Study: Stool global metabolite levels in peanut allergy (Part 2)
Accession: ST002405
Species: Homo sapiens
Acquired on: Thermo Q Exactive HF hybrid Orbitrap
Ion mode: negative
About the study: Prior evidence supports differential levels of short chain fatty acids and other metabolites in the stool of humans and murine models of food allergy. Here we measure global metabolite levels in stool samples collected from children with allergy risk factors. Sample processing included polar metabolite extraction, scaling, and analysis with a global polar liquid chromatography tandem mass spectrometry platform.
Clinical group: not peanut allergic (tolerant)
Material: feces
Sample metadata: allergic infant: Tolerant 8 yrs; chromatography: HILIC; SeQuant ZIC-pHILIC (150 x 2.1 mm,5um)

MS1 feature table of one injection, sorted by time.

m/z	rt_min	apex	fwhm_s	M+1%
240.1546	3.43	2.6e5	12	-
93.0333	3.43	2.6e5	30	-
267.0868	3.43	2.4e5	14	-
373.0718	3.43	2.1e5	14	-
182.1125	3.43	2.1e5	19	-
467.2421	3.43	2.0e5	12	-
469.3168	3.43	2.0e5	17	-
276.1656	3.43	1.9e5	12	-
277.1732	3.43	1.9e5	27	-
211.0971	3.43	1.8e5	10	-
399.1478	3.43	1.8e5	8	-
269.1129	3.43	1.7e5	14	-
227.0710	3.43	1.7e5	12	-
985.6246	3.43	1.6e5	6	-
377.2325	3.43	1.6e5	21	-
255.1148	3.43	1.5e5	12	-
236.1414	3.43	1.5e5	30	-
491.3011	3.43	1.5e5	20	-
264.1654	3.43	1.5e5	12	-
259.1814	3.43	1.4e5	16	-
107.8833	3.43	1.0e5	22	-
465.3213	3.46	3.0e5	23	-
221.1467	3.46	2.8e5	17	-
251.1035	3.46	2.8e5	8	-
214.6091	3.46	2.2e5	20	-
225.1311	3.46	2.2e5	28	-
226.1082	3.46	2.1e5	15	-
220.0938	3.46	1.9e5	14	-
87.0441	3.46	1.7e5	38	-
270.1206	3.46	1.6e5	20	-
225.0591	3.46	1.5e5	13	-
240.1236	3.46	1.2e5	10	-
204.0909	3.49	2.7e5	12	-
285.1709	3.49	2.5e5	17	-
377.2692	3.49	2.5e5	14	-
269.6776	3.49	2.4e5	12	-
188.1123	3.49	2.4e5	19	-
222.1093	3.49	2.3e5	10	-
409.1899	3.49	2.1e5	10	-
217.1156	3.49	2.1e5	16	-
263.1575	3.49	1.9e5	16	-
393.1949	3.49	1.8e5	20	-
403.2492	3.49	1.8e5	12	-
253.1191	3.49	1.6e5	16	-
141.0911	3.49	6.8e4	21	-
170.1122	3.52	3.4e5	6	-
397.2589	3.52	3.3e5	14	-
231.1313	3.52	3.1e5	10	-
217.1334	3.52	3.0e5	10	-
205.1334	3.52	3.0e5	18	-
481.3172	3.52	3.0e5	14	-
257.1393	3.52	2.9e5	10	-
272.1356	3.52	2.5e5	8	-
290.6371	3.52	2.4e5	10	-
239.1469	3.52	2.2e5	23	-
257.1505	3.52	2.1e5	16	-
208.0937	3.52	2.1e5	14	-
339.2174	3.52	2.0e5	14	-
351.2171	3.52	2.0e5	10	-
467.3371	3.52	1.9e5	22	-
609.3300	3.52	1.9e5	8	-
247.1437	3.52	1.8e5	10	-
192.0620	3.52	1.8e5	8	-
399.2748	3.52	1.7e5	14	-
365.2336	3.52	1.7e5	18	-
437.3271	3.52	1.6e5	11	-
197.0998	3.52	1.6e5	10	-
86.3671	3.52	1.3e5	18	-
517.3162	3.52	8.1e4	11	-
335.1607	3.52	7.7e4	30	-
214.1386	3.52	7.6e4	12	-
213.1128	3.52	7.6e4	15	-
179.0715	3.52	7.4e4	10	-
431.1996	3.52	7.3e4	14	-
178.4424	3.56	3.5e5	8	-
421.2593	3.56	3.4e5	18	-
242.0882	3.56	3.4e5	6	-
196.1097	3.56	3.4e5	12	-
204.1070	3.56	3.3e5	10	-
212.1227	3.56	3.3e5	10	-
198.0804	3.56	3.3e5	12	-
253.1443	3.56	3.3e5	23	-
191.1176	3.56	3.3e5	12	-
317.1501	3.56	3.1e5	10	-
359.2072	3.56	3.1e5	10	-
299.1860	3.56	3.0e5	10	-
242.1518	3.56	3.0e5	23	-
371.2431	3.56	3.0e5	12	-
347.2436	3.56	3.0e5	20	-
190.1101	3.56	2.9e5	8	-
169.0863	3.56	2.7e5	12	-
240.1363	3.56	2.7e5	16	-
209.0817	3.56	2.6e5	9	-
168.0966	3.56	2.6e5	8	-
209.1178	3.56	2.6e5	11	-
182.0897	3.56	2.5e5	8	-
465.2851	3.56	2.5e5	16	-
189.1015	3.56	2.5e5	6	-
261.1604	3.56	2.4e5	18	-
316.1664	3.56	2.4e5	8	-
271.1914	3.56	2.4e5	14	-
329.1609	3.56	2.4e5	8	-
203.1283	3.56	2.4e5	8	-
393.2643	3.56	2.3e5	14	-
303.2177	3.56	2.3e5	16	-
228.1362	3.56	2.3e5	19	-
437.2536	3.56	2.3e5	16	-
203.1176	3.56	2.2e5	12	-
192.1259	3.56	2.0e5	10	-
161.0889	3.56	1.9e5	13	-
170.0942	3.56	1.9e5	13	-
265.1196	3.56	1.9e5	12	-
251.1122	3.56	1.9e5	10	-
207.0855	3.56	1.8e5	17	-
409.2587	3.56	1.8e5	10	-
283.1184	3.56	1.8e5	9	-
291.1713	3.56	1.8e5	10	-
334.1768	3.56	1.8e5	10	-
417.2643	3.56	8.5e4	10	-
199.0971	3.56	8.4e4	10	-
409.2231	3.56	7.6e4	11	-
201.1126	3.56	7.0e4	19	-
283.1545	3.59	3.3e5	8	-
206.0815	3.59	3.2e5	9	-
307.1656	3.59	3.0e5	16	-
365.1968	3.59	2.8e5	9	-
511.3272	3.59	2.7e5	18	-
395.2437	3.59	2.6e5	8	-
207.1312	3.59	2.6e5	12	-
605.2972	3.59	2.5e5	8	-
234.6287	3.59	2.4e5	9	-
192.1073	3.59	2.1e5	9	-
213.1309	3.59	2.1e5	19	-
291.1438	3.59	2.1e5	25	-
226.1201	3.59	2.0e5	6	-
267.1601	3.59	2.0e5	10	-
313.2018	3.59	1.9e5	7	-
413.2547	3.59	1.8e5	10	-
385.2234	3.59	1.7e5	15	-
307.1035	3.59	1.7e5	7	-
411.2389	3.59	1.7e5	17	-
326.2074	3.59	1.7e5	11	-
216.1253	3.59	1.7e5	17	-
156.0959	3.59	1.7e5	6	-
177.1017	3.59	1.7e5	9	-
178.1099	3.59	1.6e5	7	-
361.2228	3.59	1.6e5	16	-
381.1920	3.59	1.6e5	11	-
290.1028	3.59	1.5e5	7	-
224.1231	3.59	1.3e5	16	-
271.1088	3.59	8.9e4	17	-
463.2693	3.59	6.5e4	15	-
184.0971	3.62	3.4e5	20	-
169.0985	3.62	2.7e5	9	-
297.1249	3.62	2.6e5	11	-
68.9844	3.62	2.5e5	11	-
204.0691	3.62	1.8e5	16	-
234.1362	3.62	1.7e5	10	-
199.1152	3.62	1.5e5	9	-
112.9378	3.62	1.4e5	7	-
509.3121	3.62	1.3e5	15	-
371.2295	3.62	1.3e5	9	-
121.0753	3.66	3.0e5	11	-
69.0050	3.66	2.1e5	11	-
333.1704	3.66	2.0e5	18	-
188.0016	3.66	1.5e5	14	-
327.1344	3.66	1.2e5	10	-
357.2140	3.66	1.1e5	5	-
451.3431	3.66	1.1e5	5	-
301.2019	3.68	2.9e5	20	-
130.0865	3.68	1.4e5	17	-
316.1872	3.68	1.4e5	30	-
202.0284	3.68	1.1e5	11	-
112.7224	3.68	1.1e5	9	-
151.0755	3.68	9.8e4	7	-
293.1505	3.71	3.0e5	53	-
166.0811	3.71	2.6e5	15	-
112.9722	3.71	1.7e5	9	-
151.0395	3.71	1.0e5	16	-
197.0812	3.71	9.5e4	29	-
233.6027	3.74	2.4e5	14	-
133.0478	3.74	1.1e5	7	-
116.0706	3.74	9.8e4	16	-
179.0343	3.74	9.2e4	22	-
193.0498	3.74	7.8e4	14	-
107.8886	3.74	5.3e4	11	-
468.2138	3.77	2.4e5	16	-
166.0535	3.77	1.7e5	10	-
206.0816	3.77	1.7e5	12	-
112.7001	3.77	1.2e5	6	-
137.0237	3.77	1.2e5	10	-
321.1454	3.77	1.1e5	51	-
171.1384	3.77	9.3e4	27	-
167.0341	3.77	8.8e4	8	-
453.3222	3.77	8.7e4	37	-
183.1133	3.77	8.5e4	9	-
271.1186	3.77	6.3e4	41	-
91.0386	3.77	6.1e4	5	-
187.0604	3.80	2.1e5	25	-
208.0609	3.80	1.8e5	25	-
